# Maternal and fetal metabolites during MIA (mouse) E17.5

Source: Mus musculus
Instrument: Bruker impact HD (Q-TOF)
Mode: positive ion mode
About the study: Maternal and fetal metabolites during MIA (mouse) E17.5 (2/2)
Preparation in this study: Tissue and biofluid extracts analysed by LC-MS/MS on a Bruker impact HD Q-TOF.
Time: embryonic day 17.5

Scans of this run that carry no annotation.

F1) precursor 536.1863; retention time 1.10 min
[136.060(0.335)  137.044(0.266)  268.102(1.000)  269.103(0.135)]

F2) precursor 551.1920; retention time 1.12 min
[136.060(0.225)  152.056(1.000)  268.105(0.314)  269.099(0.057)  284.098(0.369)  284.182(0.030)  285.095(0.060)  286.109(0.034)  438.059(0.035)]

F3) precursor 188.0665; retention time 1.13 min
[84.958(0.043)  98.975(0.259)  100.978(0.052)  128.982(0.072)  134.964(0.138)  134.996(0.104)  141.955(0.086)  152.968(0.078)  155.111(0.107)  162.005(0.081)  163.980(0.078)  170.092(0.063)  173.083(0.066)  176.982(0.084)  177.959(0.066)  179.021(0.081)  183.016(0.135)  188.069(1.000)]

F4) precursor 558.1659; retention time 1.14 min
[135.029(0.038)  136.061(0.034)  152.046(0.044)  159.026(0.399)  232.002(0.037)  235.060(0.035)  255.113(0.047)  269.080(0.038)  286.097(0.037)  289.076(0.035)  290.083(0.338)  291.016(0.037)  291.067(1.000)  292.067(0.041)  292.116(0.041)  294.076(0.037)  422.102(0.041)  456.523(0.045)]

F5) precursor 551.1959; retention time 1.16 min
[135.028(0.049)  136.059(0.110)  152.055(1.000)  153.058(0.035)  268.104(0.363)  269.102(0.037)  284.099(0.439)  285.102(0.056)]

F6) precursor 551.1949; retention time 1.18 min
[136.061(0.206)  137.047(0.037)  137.061(0.035)  152.055(1.000)  153.055(0.125)  228.018(0.032)  268.102(0.370)  269.103(0.035)  284.097(0.528)  285.098(0.058)]

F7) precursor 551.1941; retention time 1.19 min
[128.043(0.049)  136.060(0.354)  139.097(0.064)  152.055(1.000)  153.054(0.042)  213.085(0.095)  267.037(0.055)  268.100(0.386)  269.112(0.051)  284.096(0.339)  285.103(0.044)  286.097(0.048)  340.922(0.051)  356.094(0.057)  474.529(0.059)  478.060(0.051)  506.956(0.082)  538.763(0.051)]

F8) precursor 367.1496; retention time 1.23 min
[144.082(0.180)  156.078(0.154)  160.072(0.154)  166.089(0.109)  183.065(0.166)  184.072(0.101)  202.083(0.172)  229.092(0.157)  230.084(0.251)  247.104(0.139)  254.025(0.109)  258.110(0.166)  284.090(0.115)  307.181(0.124)  327.192(0.107)  332.103(0.145)  350.121(0.166)  367.148(1.000)]

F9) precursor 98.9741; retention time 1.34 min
[98.974(1.000)]

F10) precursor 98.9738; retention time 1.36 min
[97.970(0.023)  98.974(1.000)  99.042(0.036)  99.059(0.010)]

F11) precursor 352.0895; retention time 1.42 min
[84.042(0.090)  97.030(0.202)  112.048(1.000)  132.955(0.071)  162.066(0.079)  191.120(0.082)  199.027(0.074)  213.015(0.076)  223.943(0.068)  241.046(0.101)  248.922(0.076)  278.854(0.071)  280.953(0.076)  290.961(0.087)  308.240(0.090)  311.158(0.071)  314.157(0.093)  330.120(0.082)]

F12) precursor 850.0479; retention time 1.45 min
[236.953(0.073)  286.001(0.054)  417.946(0.041)  433.854(0.034)  471.961(0.073)  543.970(0.049)  563.955(0.056)  568.103(0.034)  675.975(0.050)  695.812(0.049)  695.991(0.065)  706.204(0.035)  725.141(0.043)  740.250(0.041)  808.000(1.000)  809.009(0.176)  810.003(0.037)  850.047(0.252)]

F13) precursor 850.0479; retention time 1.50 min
[125.030(0.039)  175.985(0.059)  199.101(0.043)  226.994(0.038)  258.969(0.056)  299.922(0.063)  456.449(0.042)  552.021(0.038)  655.976(0.087)  675.977(0.057)  693.787(0.047)  705.432(0.045)  764.530(0.042)  775.425(0.040)  807.914(0.081)  808.001(1.000)  809.009(0.151)  850.046(0.670)]

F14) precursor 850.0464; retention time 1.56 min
[176.989(0.046)  177.047(0.041)  245.930(0.071)  246.077(0.041)  250.098(0.041)  319.935(0.091)  339.933(0.041)  365.098(0.045)  368.982(0.051)  438.870(0.043)  523.889(0.045)  563.949(0.061)  610.981(0.046)  675.981(0.172)  718.976(0.049)  808.005(1.000)  809.001(0.212)  850.037(0.316)]

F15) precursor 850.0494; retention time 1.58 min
[175.989(0.072)  243.934(0.039)  300.830(0.037)  320.916(0.040)  431.941(0.085)  451.948(0.035)  481.957(0.043)  523.948(0.071)  543.969(0.039)  563.974(0.051)  675.965(0.108)  675.998(0.068)  696.370(0.045)  710.063(0.035)  808.004(1.000)  809.000(0.178)  846.020(0.037)  850.038(0.643)]

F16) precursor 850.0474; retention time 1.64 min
[175.987(0.035)  189.003(0.060)  246.925(0.031)  368.976(0.043)  436.799(0.042)  451.945(0.031)  655.994(0.060)  669.814(0.040)  675.989(0.104)  801.367(0.046)  807.906(0.043)  808.002(1.000)  809.005(0.169)  810.007(0.048)  850.046(0.462)]

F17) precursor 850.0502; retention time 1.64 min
[132.981(0.045)  149.947(0.038)  234.959(0.043)  236.962(0.045)  244.924(0.057)  245.937(0.065)  319.930(0.043)  388.989(0.069)  460.990(0.055)  655.978(0.045)  807.885(0.060)  808.002(1.000)  808.806(0.070)  808.903(0.040)  808.998(0.109)  809.043(0.079)  810.034(0.043)  850.043(0.482)]

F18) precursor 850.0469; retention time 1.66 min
[170.079(0.048)  245.932(0.071)  248.915(0.063)  395.933(0.048)  451.983(0.082)  543.959(0.078)  563.973(0.069)  635.929(0.065)  656.017(0.055)  662.894(0.057)  672.499(0.052)  675.973(0.163)  733.183(0.053)  746.930(0.048)  808.000(1.000)  808.937(0.052)  809.011(0.204)  850.054(0.601)]

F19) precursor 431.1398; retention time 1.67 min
[97.025(0.080)  110.033(0.073)  136.064(0.264)  137.046(1.000)  138.040(0.104)  159.030(0.090)  212.931(0.073)  215.108(0.090)  244.995(0.122)  276.942(0.073)  282.807(0.073)  288.795(0.097)  299.839(0.080)  313.194(0.087)  327.152(0.076)  343.966(0.083)  380.057(0.076)  431.143(0.215)]

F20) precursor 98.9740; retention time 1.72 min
[93.517(0.031)  98.974(1.000)]

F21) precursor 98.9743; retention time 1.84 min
[98.057(0.029)  98.974(1.000)]

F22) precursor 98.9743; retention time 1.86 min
[98.973(1.000)]

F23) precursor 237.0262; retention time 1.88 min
[91.977(0.082)  98.973(0.352)  109.099(0.062)  113.023(0.082)  117.066(0.067)  129.987(0.097)  149.060(0.085)  158.998(0.387)  175.018(0.088)  177.007(1.000)  177.061(0.097)  190.052(0.065)  191.945(0.067)  193.978(0.062)  195.016(0.164)  198.005(0.117)  199.054(0.079)  218.943(0.088)]

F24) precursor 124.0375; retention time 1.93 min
[80.051(0.058)  83.929(0.043)  95.047(0.058)  96.046(0.116)  101.006(0.055)  118.028(0.070)  124.037(1.000)]

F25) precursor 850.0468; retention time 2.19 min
[135.004(0.062)  155.041(0.041)  299.937(0.052)  319.929(0.046)  350.960(0.044)  388.995(0.046)  391.080(0.044)  511.172(0.062)  517.874(0.055)  523.940(0.058)  524.962(0.041)  543.969(0.073)  583.959(0.052)  675.979(0.144)  765.881(0.047)  808.000(1.000)  809.010(0.175)  850.053(0.249)]

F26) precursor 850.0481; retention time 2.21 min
[151.010(0.042)  216.949(0.037)  289.946(0.035)  322.858(0.044)  359.949(0.055)  482.350(0.043)  523.944(0.058)  526.811(0.035)  563.970(0.111)  632.910(0.033)  675.979(0.120)  700.068(0.044)  708.437(0.039)  741.443(0.036)  807.918(0.053)  807.997(1.000)  809.001(0.194)  850.051(0.572)]

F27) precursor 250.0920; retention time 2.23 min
[98.975(0.191)  136.060(1.000)  141.101(0.084)  143.005(0.065)  161.020(0.065)  162.003(0.070)  172.022(0.076)  175.959(0.076)  187.002(0.059)  192.015(0.067)  195.026(0.073)  207.018(0.439)  208.031(0.100)  209.017(0.076)  214.128(0.100)  225.040(0.084)  227.934(0.062)  250.094(0.752)]

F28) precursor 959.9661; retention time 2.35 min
[419.024(0.058)  433.950(0.055)  452.791(0.074)  466.147(0.069)  480.493(0.080)  494.449(0.093)  505.324(0.077)  614.628(0.071)  713.961(0.121)  737.417(0.058)  737.754(0.071)  750.819(0.058)  787.358(0.055)  851.453(0.063)  851.499(0.066)  922.012(0.113)  957.999(0.278)  959.967(1.000)]

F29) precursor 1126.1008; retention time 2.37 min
[144.081(0.089)  188.069(0.416)  189.062(0.064)  205.059(0.052)  205.096(1.000)  206.100(0.047)  677.200(0.033)  881.825(0.031)  922.010(0.213)  923.026(0.086)  943.996(0.048)  945.007(0.032)  945.869(0.035)]

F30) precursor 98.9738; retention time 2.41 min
[80.944(0.012)  96.937(0.020)  98.974(1.000)]

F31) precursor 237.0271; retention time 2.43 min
[83.063(0.081)  98.093(0.074)  98.955(0.077)  98.976(0.419)  116.987(0.184)  120.078(0.145)  148.112(0.081)  150.964(0.116)  158.992(0.484)  160.008(0.090)  177.006(1.000)  178.013(0.090)  191.018(0.087)  191.030(0.106)  195.007(0.184)  219.017(0.097)  219.125(0.119)  237.026(0.381)]

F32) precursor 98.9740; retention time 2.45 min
[88.510(0.046)  98.974(1.000)]

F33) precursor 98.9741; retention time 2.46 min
[98.974(1.000)  99.098(0.012)]

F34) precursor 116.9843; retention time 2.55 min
[74.925(0.097)  88.075(0.097)  98.975(1.000)  115.053(0.079)  116.983(0.256)]

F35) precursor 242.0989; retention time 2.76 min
[91.054(0.077)  139.989(0.110)  140.964(0.081)  155.970(0.088)  158.010(0.081)  159.004(0.095)  163.026(0.084)  165.958(0.146)  166.998(0.103)  177.001(0.205)  195.013(0.128)  196.996(0.201)  197.041(0.103)  201.022(0.081)  201.077(0.157)  219.009(0.095)  233.058(0.092)  242.103(1.000)]

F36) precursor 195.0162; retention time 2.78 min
[98.980(0.120)  116.966(0.083)  130.963(0.100)  132.957(0.140)  135.000(0.087)  135.043(0.270)  135.941(0.077)  138.064(0.107)  142.956(0.133)  150.021(0.107)  150.053(0.100)  153.918(0.107)  153.979(0.197)  155.973(1.000)  171.122(0.087)  171.989(0.097)  173.984(0.203)  177.007(0.213)]

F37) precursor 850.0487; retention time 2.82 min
[168.942(0.049)  226.914(0.057)  227.925(0.049)  319.933(0.099)  359.950(0.053)  412.497(0.057)  471.964(0.059)  485.019(0.053)  520.129(0.053)  544.949(0.066)  563.966(0.065)  583.923(0.051)  584.003(0.057)  605.811(0.059)  807.884(0.059)  807.998(1.000)  808.997(0.144)  850.041(0.353)]

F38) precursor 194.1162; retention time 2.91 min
[96.985(0.060)  98.974(0.050)  109.988(0.100)  129.103(0.072)  132.951(0.060)  135.043(0.258)  136.048(0.048)  143.074(0.066)  148.971(0.052)  153.006(0.074)  153.977(0.184)  165.977(0.104)  168.995(0.054)  170.991(0.050)  171.023(0.054)  171.993(0.120)  175.017(0.052)  194.118(1.000)]

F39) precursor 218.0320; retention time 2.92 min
[98.972(1.000)  116.967(0.101)  116.985(0.170)  131.979(0.154)  150.967(0.113)  156.972(0.101)  157.972(0.117)  158.998(0.834)  161.138(0.109)  173.979(0.130)  174.985(0.162)  175.990(0.125)  177.007(0.393)  181.085(0.109)  194.943(0.117)  195.016(0.579)  207.080(0.113)  214.029(0.134)]

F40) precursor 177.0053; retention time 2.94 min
[91.053(0.658)  98.972(0.772)  116.984(1.000)  119.049(0.785)  129.104(0.279)  131.016(0.316)  134.938(0.304)  134.968(0.418)  158.973(0.583)]

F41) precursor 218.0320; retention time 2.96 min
[86.092(0.113)  93.068(0.140)  98.976(0.539)  116.986(0.281)  121.102(0.104)  132.061(0.100)  134.995(0.118)  136.061(0.145)  139.992(0.140)  142.953(0.109)  153.016(0.140)  158.993(0.638)  166.957(0.118)  174.074(0.136)  176.018(0.177)  177.007(0.900)  178.010(0.109)  195.014(1.000)]

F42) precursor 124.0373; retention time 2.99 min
[84.957(0.043)  103.991(0.075)  110.994(0.036)  113.959(0.118)  114.960(0.030)  120.982(0.061)  124.038(1.000)]

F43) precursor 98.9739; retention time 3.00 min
[81.071(0.062)  82.996(0.046)  87.002(0.055)  97.007(0.060)  98.974(1.000)]

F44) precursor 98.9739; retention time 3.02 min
[87.002(0.259)  96.006(0.071)  97.006(0.073)  98.973(1.000)]

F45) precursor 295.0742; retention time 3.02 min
[97.028(0.377)  112.050(0.507)  113.050(0.122)  114.962(0.048)  116.066(0.048)  122.030(0.062)  129.096(0.062)  130.049(0.048)  132.988(0.043)  135.029(0.103)  142.086(0.041)  142.955(0.064)  152.055(1.000)  158.089(0.041)  210.107(0.045)  231.978(0.041)  250.757(0.046)  274.052(0.051)]

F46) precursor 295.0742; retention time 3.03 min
[97.027(0.318)  112.049(0.678)  113.053(0.046)  115.037(0.031)  129.101(0.033)  135.028(0.101)  152.055(1.000)  153.060(0.146)  293.158(0.033)]

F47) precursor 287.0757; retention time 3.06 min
[97.028(0.122)  98.957(0.040)  112.048(1.000)  113.053(0.131)  119.035(0.064)  136.060(0.914)  137.061(0.110)  154.081(0.042)  173.089(0.039)  186.034(0.064)  205.970(0.046)  208.964(0.053)  230.121(0.050)  245.140(0.045)  250.090(0.043)  261.151(0.042)  285.115(0.055)  285.157(0.050)]

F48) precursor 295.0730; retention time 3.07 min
[97.028(0.207)  112.049(0.486)  135.026(0.045)  152.056(1.000)  153.032(0.038)  161.073(0.043)  174.969(0.036)  185.100(0.032)  263.182(0.038)  293.145(0.031)]

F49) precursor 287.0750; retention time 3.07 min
[97.025(0.126)  112.049(1.000)  113.054(0.037)  119.031(0.036)  136.060(0.930)  137.060(0.049)  287.074(0.046)]

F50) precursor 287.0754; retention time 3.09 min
[97.027(0.156)  112.049(1.000)  113.052(0.068)  136.060(0.760)  137.062(0.052)]

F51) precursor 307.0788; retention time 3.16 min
[97.028(0.082)  110.033(0.039)  112.050(0.121)  135.030(0.077)  136.060(0.660)  137.062(0.073)  152.054(1.000)  153.058(0.111)  207.789(0.032)  250.090(0.032)  268.105(0.081)]

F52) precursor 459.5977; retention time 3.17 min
[95.021(0.036)  97.027(0.152)  112.049(0.700)  113.050(0.036)  135.028(0.040)  136.061(0.393)  152.056(1.000)  153.058(0.088)  164.058(0.056)  180.085(0.354)  181.048(0.052)  244.088(0.030)  248.076(0.048)  313.137(0.040)  348.066(0.096)  384.082(0.109)  444.086(0.044)]

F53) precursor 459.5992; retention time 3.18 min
[97.027(0.136)  112.049(0.744)  113.051(0.058)  135.027(0.054)  136.029(0.057)  136.060(0.586)  137.061(0.051)  152.055(1.000)  153.062(0.067)  164.056(0.115)  165.063(0.050)  180.085(0.217)  235.118(0.046)  313.130(0.071)  330.063(0.092)  330.153(0.060)  348.072(0.215)  444.090(0.047)]

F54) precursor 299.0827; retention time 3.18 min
[97.028(0.119)  119.033(0.045)  136.060(1.000)  137.062(0.073)  299.081(0.310)]

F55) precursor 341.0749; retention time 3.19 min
[84.043(0.058)  112.049(1.000)  115.046(0.060)  129.098(0.051)  134.992(0.058)  136.060(0.653)  152.056(0.131)  163.073(0.104)  171.010(0.048)  227.096(0.090)  289.991(0.049)  298.147(0.049)  304.056(0.054)  311.171(0.051)  331.186(0.058)  336.067(0.054)  338.691(0.090)  339.162(0.058)]

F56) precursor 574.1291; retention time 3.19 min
[97.023(0.117)  136.064(1.000)  139.086(0.199)  189.088(0.160)  242.033(0.125)  244.165(0.130)  256.087(0.125)  327.958(0.121)  376.187(0.130)  391.051(0.139)  393.024(0.156)  399.956(0.134)  441.939(0.117)  476.067(0.151)  524.509(0.125)  525.996(0.130)  565.909(0.130)  574.133(0.779)]

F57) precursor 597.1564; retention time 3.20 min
[84.042(0.081)  119.031(0.074)  127.082(0.069)  136.060(0.584)  137.048(0.123)  137.061(0.170)  188.056(0.103)  214.071(0.084)  268.103(1.000)  270.103(0.076)  330.058(0.291)  348.067(0.126)  362.017(0.076)  462.100(0.431)  463.108(0.116)  536.009(0.076)  594.807(0.079)  597.158(0.697)]

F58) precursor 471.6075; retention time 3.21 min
[97.027(0.037)  112.052(0.093)  119.037(0.067)  136.061(1.000)  136.932(0.048)  137.059(0.100)  152.055(0.302)  173.053(0.034)  175.020(0.034)  226.084(0.051)  275.058(0.034)  275.163(0.035)  312.048(0.044)  330.060(0.077)  348.072(0.042)  396.070(0.037)  404.027(0.039)  460.724(0.036)]

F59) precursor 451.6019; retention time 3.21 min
[97.027(0.096)  112.049(0.858)  119.032(0.030)  136.060(1.000)  137.066(0.034)  153.189(0.031)  226.079(0.048)  232.079(0.047)  250.089(0.038)  312.042(0.030)  330.056(0.160)  348.068(0.130)  397.037(0.032)  435.179(0.030)  444.092(0.031)  448.453(0.039)]

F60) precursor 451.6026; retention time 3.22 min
[97.028(0.119)  112.050(0.636)  136.060(1.000)  137.042(0.033)  232.087(0.031)  312.044(0.030)  330.058(0.130)  348.069(0.141)  444.082(0.058)]

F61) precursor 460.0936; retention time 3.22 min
[97.029(0.089)  112.047(0.085)  113.031(0.056)  119.032(0.075)  135.028(0.155)  136.061(1.000)  137.065(0.036)  152.055(0.987)  153.060(0.054)  164.054(0.094)  179.082(0.035)  180.087(0.151)  314.142(0.034)  330.063(0.070)  348.070(0.080)  460.097(0.088)]

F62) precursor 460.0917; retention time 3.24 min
[88.039(0.045)  97.027(0.046)  113.032(0.048)  135.030(0.093)  136.060(0.708)  137.061(0.110)  147.078(0.048)  152.055(1.000)  164.054(0.043)  173.087(0.056)  180.084(0.098)  252.071(0.055)  309.039(0.044)  313.138(0.061)  330.056(0.043)  421.204(0.055)  457.188(0.045)  460.091(0.048)]

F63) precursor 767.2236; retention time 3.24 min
[162.076(0.042)  252.072(0.604)  384.069(0.072)  384.114(1.000)  385.118(0.215)  386.119(0.035)]

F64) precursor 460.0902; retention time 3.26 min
[97.025(0.127)  127.092(0.106)  135.029(0.138)  136.062(0.767)  152.055(1.000)  180.088(0.659)  181.093(0.130)  240.130(0.190)  313.141(0.347)  314.150(0.258)  330.047(0.138)  343.880(0.108)  348.065(0.195)  361.144(0.108)  368.138(0.100)  397.224(0.106)  443.702(0.103)  458.227(0.130)]

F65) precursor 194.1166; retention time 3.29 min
[98.973(0.105)  99.988(0.084)  107.048(0.127)  125.130(0.110)  127.996(0.055)  133.075(0.105)  133.958(0.105)  135.043(0.430)  149.961(0.080)  153.979(0.169)  156.125(0.093)  171.993(0.080)  177.002(0.114)  179.987(0.084)  180.909(0.118)  186.130(0.110)  189.005(0.072)  194.113(1.000)]

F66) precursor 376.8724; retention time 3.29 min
[84.043(0.136)  97.083(0.073)  102.053(0.136)  145.095(0.119)  148.061(0.092)  155.082(0.191)  171.106(0.103)  173.090(0.930)  201.086(0.426)  224.973(0.083)  228.019(0.079)  232.119(0.081)  263.151(0.090)  270.178(0.088)  328.662(0.081)  342.222(0.112)  375.203(0.073)  376.874(1.000)]

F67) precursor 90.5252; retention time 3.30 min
[77.997(0.748)  79.017(0.102)  80.019(0.109)  87.002(1.000)  88.022(0.262)]

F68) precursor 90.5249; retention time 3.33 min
[77.998(0.140)  78.986(0.051)  87.003(1.000)]

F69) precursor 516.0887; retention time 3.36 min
[115.090(0.076)  129.104(0.116)  135.000(0.084)  136.059(1.000)  137.063(0.112)  152.055(0.244)  153.064(0.080)  167.120(0.072)  181.136(0.072)  221.993(0.082)  228.095(0.070)  250.097(0.070)  331.154(0.102)  411.009(0.074)  411.044(0.106)  440.864(0.078)  509.097(0.088)  516.086(0.988)]

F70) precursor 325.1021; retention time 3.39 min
[123.064(0.058)  129.099(0.109)  150.053(1.000)  151.057(0.212)  151.088(0.062)  152.059(0.086)  163.071(0.062)  177.108(0.066)  179.082(0.091)  199.821(0.058)  207.037(0.062)  285.272(0.060)  285.778(0.064)  301.162(0.058)  306.065(0.073)  317.079(0.058)  322.189(0.080)  325.099(0.478)]

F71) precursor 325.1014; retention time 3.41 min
[116.076(0.130)  122.056(0.167)  130.055(0.126)  145.063(0.167)  150.055(1.000)  151.057(0.122)  161.095(0.154)  162.067(0.126)  166.085(0.167)  175.070(0.134)  193.986(0.179)  220.132(0.142)  251.069(0.142)  265.174(0.171)  281.155(0.183)  303.053(0.130)  305.071(0.134)  323.176(0.130)]

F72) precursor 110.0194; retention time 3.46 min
[77.997(0.324)  86.005(0.332)  87.003(1.000)  90.003(0.106)  96.009(0.298)  96.897(0.045)  97.009(0.102)]

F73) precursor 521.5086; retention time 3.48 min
[106.053(0.195)  126.065(0.135)  135.993(0.151)  136.059(0.295)  138.040(0.139)  232.117(0.159)  247.158(0.167)  271.105(0.223)  302.047(0.147)  396.125(0.211)  447.051(0.195)  458.230(0.139)  489.487(0.271)  498.484(1.000)  507.494(0.618)  508.005(0.171)  519.254(0.179)  519.795(0.255)]

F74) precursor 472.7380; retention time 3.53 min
[84.045(0.077)  86.095(0.102)  129.098(0.109)  153.068(0.077)  155.080(0.059)  155.114(0.064)  178.071(0.067)  187.107(0.072)  246.018(0.056)  256.103(0.053)  274.130(0.053)  398.177(0.074)  429.227(0.090)  429.678(0.064)  435.885(0.069)  442.845(0.056)  469.777(0.066)  472.736(1.000)]
